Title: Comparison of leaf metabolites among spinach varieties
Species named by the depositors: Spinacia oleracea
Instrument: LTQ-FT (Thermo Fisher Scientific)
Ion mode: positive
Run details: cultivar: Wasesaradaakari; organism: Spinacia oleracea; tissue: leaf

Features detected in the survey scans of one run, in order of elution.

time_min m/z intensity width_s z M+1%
19.61 777.298 1.2e4 16 - -
19.65 706.362 1.6e4 11 - -
19.68 706.543 2.3e4 18 - -
19.68 777.198 2.1e4 11 - -
19.68 263.102 1.1e4 21 - -
19.73 810.880 1.2e4 47 - -
19.80 538.285 3.8e4 10 - -
19.80 982.699 1.2e4 11 - -
19.84 810.378 1.6e4 43 - -
19.84 378.027 1.3e4 38 - -
19.84 810.433 9.0e3 19 1 47
19.87 541.282 1.3e4 23 - -
19.90 266.232 4.6e4 22 - -
19.90 1118.723 2.9e4 56 - -
19.96 391.284 1.0e4 109 - -
19.96 1120.724 8.3e3 21 - -
19.96 609.300 7.3e3 41 - -
19.99 589.192 3.3e4 10 - -
19.99 307.121 1.1e4 25 - -
19.99 1142.328 6.4e3 14 - -
20.03 441.603 3.5e4 8 - -
20.06 401.622 3.9e4 8 - -
20.06 431.191 3.8e4 17 - -
20.06 536.271 3.0e4 8 - -
20.06 142.097 2.6e4 21 - -
20.06 249.206 1.9e4 52 - -
20.06 402.104 1.5e4 13 - -
20.06 376.032 1.3e4 65 - -
20.10 236.184 3.4e4 19 - -
20.10 198.185 1.5e4 36 - -
20.13 328.589 2.9e4 9 - -
20.18 368.573 4.0e4 9 - -
20.18 328.577 3.9e4 9 - -
20.18 328.587 3.0e4 13 - -
20.18 328.579 2.9e4 9 - -
20.24 377.041 4.2e4 37 - -
20.24 269.138 2.6e4 8 - -
20.24 1141.324 2.1e4 10 - -
20.24 376.043 1.6e4 21 - -
20.24 394.328 9.5e3 18 - -
20.28 810.433 9.4e3 48 - -
20.28 394.334 8.2e3 18 - -
20.31 623.197 1.8e4 20 - -
20.31 656.219 1.7e4 22 - -
20.40 425.093 4.3e4 12 - -
20.40 484.185 4.0e4 12 - -
20.40 670.292 3.9e4 10 - -
20.40 1119.726 1.8e4 20 - -
20.44 786.282 4.2e4 10 - -
20.44 462.160 2.0e4 14 - -
20.44 413.108 1.4e4 10 - -
20.44 430.134 1.3e4 12 - -
20.44 950.330 1.3e4 18 - -
20.44 307.121 7.8e3 14 - -
20.47 142.097 2.0e4 14 - -
20.47 195.088 6.0e3 33 - -
20.54 142.098 2.0e4 18 - -
20.58 224.186 1.8e4 12 - -
20.58 229.547 1.0e4 18 - -
20.63 266.232 4.5e4 36 - -
20.63 236.184 2.7e4 25 - -
20.63 769.277 2.4e4 12 - -
20.63 536.270 1.9e4 16 - -
20.63 958.442 1.7e4 18 2 101
20.63 610.140 1.4e4 16 - -
20.66 884.899 3.7e4 12 - -
20.66 460.145 1.6e4 9 - -
20.70 593.244 3.3e4 9 - -
20.70 610.270 2.7e4 12 - -
20.70 698.261 1.2e4 14 - -
20.73 743.167 4.3e4 9 - -
20.73 412.218 3.4e4 11 - -
20.77 377.041 4.2e4 158 1 33
20.77 471.150 2.9e4 12 - -
20.77 142.097 2.7e4 21 - -
20.77 488.176 2.2e4 10 - -
20.77 1009.284 2.1e4 10 - -
20.77 415.123 1.8e4 14 - -
20.77 188.019 6.0e3 21 - -
20.81 249.206 2.0e4 146 - -
20.81 235.179 1.9e4 70 - -
20.81 376.042 1.3e4 10 - -
20.81 239.212 6.1e3 16 - -
20.86 509.092 4.5e4 12 - -
20.86 656.219 2.4e4 14 - -
20.86 840.255 1.9e4 12 - -
20.86 469.354 1.6e4 35 - -
20.89 425.092 4.2e4 12 - -
20.93 965.233 4.5e4 16 - -
20.93 811.379 6.8e3 26 - -
20.97 518.187 4.3e4 11 - -
20.97 540.612 3.2e4 32 - -
20.97 965.161 4.1e3 12 - -
21.00 599.197 4.4e4 7 - -
21.04 788.215 1.6e4 12 - -
21.04 304.641 8.2e3 28 - -
21.09 649.234 4.6e4 14 1 33
21.09 236.184 3.3e4 16 - -
21.09 379.038 2.9e4 84 - -
21.09 1102.700 1.7e4 118 - -
21.09 470.356 7.7e3 30 - -
21.16 840.256 3.9e4 12 - -
21.16 1295.333 2.1e4 15 - -
21.20 1110.858 4.4e4 11 - -
21.20 1110.715 3.7e4 14 - -
21.20 1110.143 2.8e4 15 - -
21.20 1295.163 1.6e4 11 - -
21.20 1295.498 1.5e4 14 - -
21.20 1109.998 1.4e4 11 - -
21.20 1036.331 1.1e4 20 - -
21.23 1111.001 3.1e4 11 - -
21.23 971.875 2.4e4 13 - -
21.23 971.625 2.3e4 9 - -
21.23 971.751 2.0e4 13 - -
21.23 971.500 1.5e4 8 - -
21.23 224.186 1.5e4 39 - -
21.27 541.281 8.6e3 11 - -
21.32 995.191 4.2e4 8 - -
21.32 838.210 1.1e4 9 - -
21.35 375.582 2.5e4 9 - -
21.38 142.097 3.8e4 30 - -
21.40 969.454 4.6e4 7 - -
21.40 969.877 4.4e4 7 - -
21.40 983.941 4.4e4 7 - -
21.40 1319.411 4.3e4 7 - -
21.40 1137.470 4.1e4 9 - -
21.40 1137.224 3.6e4 7 - -
21.40 679.182 2.8e4 7 - -
21.40 1495.713 2.2e4 21 - -
21.43 969.153 4.4e4 16 2 183
21.43 969.703 3.8e4 9 - -
21.43 610.271 3.5e4 10 - -
21.43 235.182 1.4e4 23 - -
21.43 969.475 8.9e3 14 2 114
21.46 969.223 1.3e4 10 - -
21.49 1029.932 1.5e4 9 - -
21.54 609.264 1.7e4 54 - -
21.54 810.433 9.5e3 37 - -
21.58 611.287 2.1e4 19 - -
21.61 926.115 2.3e4 6 2 75
21.68 637.213 4.2e4 12 - -
21.68 672.250 3.4e4 12 - -
21.68 236.184 3.0e4 16 - -
21.68 224.185 1.8e4 41 - -
21.68 376.031 1.7e4 25 - -
21.68 378.029 1.5e4 62 - -
21.68 610.211 1.1e4 61 - -
21.68 382.029 9.9e3 164 - -
21.71 240.658 2.6e4 8 - -
21.73 631.223 4.0e4 8 - -
21.73 198.185 1.1e4 28 - -
21.73 378.043 6.3e3 28 - -
21.81 771.271 2.5e4 11 - -
21.81 950.289 2.3e4 14 - -
21.85 966.288 2.7e4 8 - -
21.88 649.234 4.3e4 12 - -
21.88 540.612 3.2e4 44 - -
21.88 541.282 1.1e4 26 - -
21.92 469.354 1.5e4 98 - -
21.95 1069.340 4.3e4 16 1 54
22.01 266.232 4.0e4 20 - -
22.01 142.097 2.6e4 30 - -
22.01 652.281 1.7e4 10 - -
22.01 394.341 7.6e3 16 - -
22.04 489.637 3.3e4 10 - -
22.04 376.042 2.4e4 14 - -
22.04 609.300 1.0e4 46 - -
22.04 143.118 8.4e3 20 - -
22.04 1120.727 6.4e3 12 - -
22.04 811.384 3.7e3 18 - -
22.08 379.038 3.2e4 58 - -
22.08 491.300 1.8e4 23 - -
22.08 509.310 1.0e4 24 - -
22.18 932.318 2.3e4 18 - -
22.18 252.085 2.2e4 19 - -
22.22 181.122 2.1e4 10 - -
22.22 224.185 1.4e4 44 - -
22.22 247.555 1.2e4 8 - -
22.22 379.044 4.1e3 20 - -
22.28 609.217 2.7e4 12 - -
22.28 269.113 1.3e4 9 - -
22.28 198.185 1.2e4 31 - -
22.28 252.082 9.8e3 11 - -
22.31 251.102 1.6e4 12 - -
22.31 401.592 1.1e4 7 - -
22.34 142.097 2.4e4 22 - -
22.34 401.603 1.5e4 11 - -
22.34 1495.718 1.3e4 57 - -
22.34 188.019 9.2e3 27 - -
22.38 266.232 4.4e4 23 - -
22.38 811.919 1.7e4 75 - -
22.38 380.040 4.2e3 23 - -
22.49 425.092 4.1e4 9 - -
22.49 379.038 3.1e4 30 - -
22.53 633.238 4.0e4 16 - -
22.53 694.161 1.9e4 25 - -
22.57 649.234 1.8e4 10 1 34
22.60 519.207 2.0e4 11 - -
22.64 484.185 4.4e4 11 - -
22.64 933.310 2.3e4 7 - -
22.64 391.284 9.6e3 60 - -
22.69 378.040 2.0e4 15 - -
22.72 294.597 1.9e4 8 - -
22.72 610.211 9.4e3 31 - -
22.75 589.175 4.4e4 11 1 27
22.75 581.114 3.1e4 8 - -
22.75 142.097 2.3e4 49 - -
22.75 579.207 2.1e4 8 - -
22.75 1119.522 1.2e4 8 - -
22.75 376.032 1.2e4 23 - -
22.75 624.209 1.2e4 8 - -
22.75 324.207 7.3e3 19 - -
22.79 695.364 1.7e4 9 - -
22.79 612.208 1.6e4 86 - -
22.79 378.029 7.4e3 23 - -
22.82 839.370 2.3e4 11 1 37
22.82 266.227 5.0e3 18 - -
22.88 591.207 3.1e4 7 - -
22.88 391.284 8.8e3 24 - -
22.94 622.213 3.0e4 16 1 30
22.94 540.946 2.8e4 32 3 52
22.94 236.184 2.7e4 30 - -
22.94 810.399 1.4e4 24 - -
22.94 810.377 1.3e4 28 2 80
22.98 266.232 4.4e4 36 - -
22.98 477.321 2.1e4 11 - -
22.98 459.310 1.8e4 8 - -
22.98 633.515 1.3e4 20 - -
22.98 1120.727 8.9e3 18 - -
22.98 239.212 7.3e3 53 - -
23.01 376.042 1.6e4 8 - -
23.01 143.118 6.9e3 66 - -
23.05 810.447 4.7e3 13 - -
23.10 376.032 2.1e4 34 - -
23.10 269.137 1.6e4 12 - -
23.10 224.185 1.5e4 17 - -
23.13 810.433 6.7e3 15 - -
23.16 695.292 3.1e4 9 - -
23.16 236.184 2.8e4 14 - -
23.16 609.230 8.2e3 20 - -
23.19 878.402 4.5e4 9 - -
23.19 788.276 3.6e4 16 1 44
23.19 1155.283 1.1e4 16 - -
23.22 521.092 4.3e4 9 - -
23.22 738.308 3.7e4 7 - -
23.22 665.389 1.9e4 10 - -
23.22 198.185 1.1e4 55 - -
23.22 633.238 1.0e4 10 - -
23.25 1251.491 1.5e4 8 - -
23.25 309.127 1.2e4 10 - -
23.28 827.405 3.6e4 10 - -
23.28 455.191 3.0e4 10 - -
23.28 973.463 2.5e4 8 - -
23.28 378.030 1.8e4 44 - -
23.33 142.097 2.7e4 18 - -
23.33 841.422 2.0e4 9 - -
23.33 249.206 1.2e4 22 - -
23.36 598.214 4.3e4 12 - -
23.36 899.371 3.1e4 14 - -
23.36 955.460 1.6e4 14 2 88
23.36 291.102 1.3e4 14 - -
23.36 610.211 1.3e4 20 - -
23.43 224.185 1.8e4 82 - -
23.46 611.286 1.2e4 18 - -
23.49 469.354 1.6e4 14 1 49
23.49 610.221 1.4e4 18 - -
23.49 855.401 1.2e4 11 - -
23.55 622.213 2.0e4 7 - -
23.58 695.292 3.4e4 12 1 33
23.58 540.612 3.3e4 21 - -
23.58 423.604 2.7e4 8 - -
23.58 376.042 1.9e4 18 - -
23.62 377.041 4.4e4 18 - -
23.62 236.184 3.3e4 31 - -
23.62 423.616 3.0e4 8 - -
23.62 142.097 2.9e4 18 - -
23.62 423.609 2.5e4 8 - -
23.62 626.244 2.3e4 18 - -
23.62 235.182 1.6e4 21 - -
23.62 1495.715 1.5e4 61 - -
23.62 382.029 1.3e4 35 - -
23.62 611.287 1.2e4 14 - -
23.62 810.433 1.0e4 18 - -
23.62 423.622 9.8e3 8 - -
23.62 609.200 7.9e3 25 - -
23.65 375.155 4.0e4 10 - -
23.65 770.265 2.4e4 8 - -
23.65 249.206 1.8e4 21 - -
23.65 188.019 7.8e3 31 - -
23.69 266.232 4.2e4 17 - -
23.69 394.326 8.0e3 21 - -
23.77 380.023 4.1e3 35 - -
23.80 677.281 2.6e4 12 1 48
23.80 142.098 2.2e4 9 - -
23.80 250.552 1.2e4 33 - -
23.80 810.936 6.6e3 11 - -
23.84 678.137 1.6e4 26 - -
23.84 697.111 1.6e4 28 - -
23.84 380.027 6.6e3 35 - -
23.87 527.076 4.3e4 26 - -
23.87 696.610 4.2e4 23 - -
23.87 865.599 7.9e3 14 - -
23.91 523.108 3.8e4 12 - -
23.91 339.071 3.3e4 19 - -
23.91 356.097 2.6e4 23 - -
23.91 1353.261 1.6e4 12 - -
23.91 206.081 1.3e4 19 - -
23.91 235.183 9.8e3 11 - -
23.91 688.621 9.6e3 17 - -
23.95 1034.172 4.3e4 21 2 122
23.95 1370.288 3.5e4 21 1 95
23.95 1032.165 1.4e4 17 1 65
23.95 380.037 7.2e3 19 - -
23.95 1034.618 6.9e3 12 - -
24.00 1102.699 1.8e4 40 - -
24.00 235.182 1.5e4 20 - -
24.00 1203.204 1.1e4 14 2 121
24.00 143.118 7.9e3 65 - -
24.04 142.097 2.7e4 10 - -
24.04 1053.146 2.5e4 23 - -
24.04 823.172 2.1e4 21 - -
24.04 699.104 1.8e4 25 1 49
24.04 1148.477 1.3e4 23 2 132
24.04 731.054 1.2e4 25 - -
24.04 1037.166 1.1e4 17 - -
24.04 719.104 8.5e3 14 - -
24.08 266.232 4.5e4 34 - -
24.08 527.578 2.1e4 28 - -
24.08 464.049 1.5e4 20 - -
24.08 1032.255 6.8e3 17 - -
24.11 521.092 2.5e4 9 - -
24.11 979.447 2.4e4 37 2 104
24.11 459.071 1.8e4 22 - -
24.11 715.053 6.3e3 14 - -
24.11 443.094 6.0e3 9 - -
24.15 247.108 1.8e4 9 - -
24.24 611.287 1.4e4 26 - -
24.24 541.281 1.3e4 18 - -
24.24 609.264 1.2e4 26 - -
24.27 614.265 3.6e4 9 - -
24.27 810.378 1.4e4 11 2 70
24.31 509.129 4.1e4 7 - -
24.31 376.032 2.1e4 29 - -
24.31 376.042 1.6e4 14 - -
24.31 810.399 1.5e4 7 - -
24.34 540.946 3.5e4 20 - -
24.34 1071.966 1.6e4 21 - -
24.36 236.184 3.5e4 61 - -
24.36 1131.383 2.9e4 18 - -
24.36 261.549 2.1e4 11 - -
24.36 379.032 4.4e3 14 - -
24.42 261.558 4.2e4 13 2 29
24.42 142.097 2.7e4 30 - -
24.42 394.339 1.5e4 27 - -
24.42 174.369 9.2e3 10 - -
24.47 523.082 3.7e4 10 - -
24.47 523.130 3.4e4 14 - -
24.47 803.132 2.5e4 13 - -
24.47 174.371 1.9e4 13 - -
24.47 174.370 1.1e4 13 - -
24.47 262.051 1.1e4 14 - -
24.47 523.067 1.1e4 13 - -
24.49 261.556 3.9e4 14 2 31
24.52 542.082 3.4e4 16 - -
24.52 1062.235 2.8e4 16 - -
24.52 523.076 2.3e4 14 - -
24.52 262.058 1.9e4 16 - -
24.52 249.206 1.9e4 69 - -
24.55 363.084 1.2e4 8 - -
24.58 377.041 4.6e4 109 - -
24.58 1047.372 3.3e4 6 - -
24.60 235.182 1.4e4 18 - -
24.60 391.284 1.1e4 14 - -
24.63 451.163 4.4e4 8 - -
24.63 468.190 2.3e4 8 - -
24.66 1118.722 2.4e4 24 - -
24.70 677.281 3.3e4 16 1 40
24.70 380.023 4.6e3 15 - -
24.73 198.185 1.2e4 69 - -
24.76 266.233 3.4e4 11 - -
24.76 649.233 3.3e4 9 - -
24.76 666.260 2.9e4 7 - -
24.79 818.286 1.4e4 8 - -
24.79 810.399 1.3e4 18 2 101
24.79 523.097 1.3e4 12 - -
24.87 266.232 4.1e4 33 - -
24.87 236.184 3.3e4 15 - -
24.87 609.264 1.5e4 46 - -
24.87 470.357 8.9e3 19 - -
24.91 696.325 4.6e4 10 - -
24.91 339.642 4.5e4 10 2 21
24.91 226.436 2.1e4 10 - -
24.91 679.335 1.9e4 10 - -
24.91 679.231 1.2e4 9 - -
24.91 226.434 1.1e4 10 - -
24.94 339.656 3.5e4 9 - -
24.94 340.151 3.5e4 9 - -
24.94 339.653 3.3e4 10 - -
24.94 142.097 2.9e4 31 - -
24.94 690.784 2.8e4 7 - -
